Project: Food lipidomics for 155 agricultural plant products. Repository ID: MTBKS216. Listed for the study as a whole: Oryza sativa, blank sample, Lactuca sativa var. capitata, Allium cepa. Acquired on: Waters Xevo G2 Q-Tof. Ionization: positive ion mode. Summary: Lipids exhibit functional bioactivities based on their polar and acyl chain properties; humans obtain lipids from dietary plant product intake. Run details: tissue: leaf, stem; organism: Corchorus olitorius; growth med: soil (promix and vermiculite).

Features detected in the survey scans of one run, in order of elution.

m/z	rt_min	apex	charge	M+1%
127.0769	1.41	4.0e2	-	-
518.3245	1.42	6.6e2	-	-
199.1734	1.42	4.5e2	-	-
600.4242	1.42	4.3e2	-	-
619.4461	1.42	3.9e2	-	-
188.9578	1.43	6.6e2	-	-
227.1986	1.44	3.4e2	-	-
618.4267	1.45	6.7e2	-	-
308.2960	1.45	3.6e2	-	-
169.1333	1.46	4.3e2	-	-
147.9315	1.46	1.2e3	-	-
602.4312	1.46	5.2e2	-	-
599.3973	1.46	4.3e2	-	-
129.1012	1.47	4.0e2	-	-
301.2164	1.48	5.1e2	-	-
213.1872	1.48	3.9e2	-	-
181.1227	1.48	3.7e2	-	-
149.9326	1.48	8.4e2	-	-
518.3249	1.48	5.8e2	-	-
1036.7965	1.49	7.7e2	-	-
1225.1700	1.49	7.3e2	-	-
199.1733	1.49	6.3e2	-	-
1036.0626	1.50	3.4e2	-	-
319.3055	1.50	1.4e3	-	-
261.2194	1.50	4.0e2	-	-
816.7771	1.50	5.6e2	-	-
410.2820	1.50	5.3e2	-	-
1040.2982	1.51	3.8e2	2	73
619.4309	1.51	3.4e2	-	-
171.1498	1.51	7.9e2	-	-
1040.0615	1.51	6.0e2	-	-
817.7912	1.51	4.0e2	-	-
279.2296	1.52	6.4e2	-	-
169.1335	1.52	5.1e2	-	-
295.2272	1.52	4.7e2	-	-
149.9275	1.52	4.3e2	-	-
601.4231	1.52	1.4e3	-	-
1036.3020	1.52	6.8e2	2	92
619.4381	1.53	7.7e2	-	-
1225.1885	1.53	5.5e2	1	38
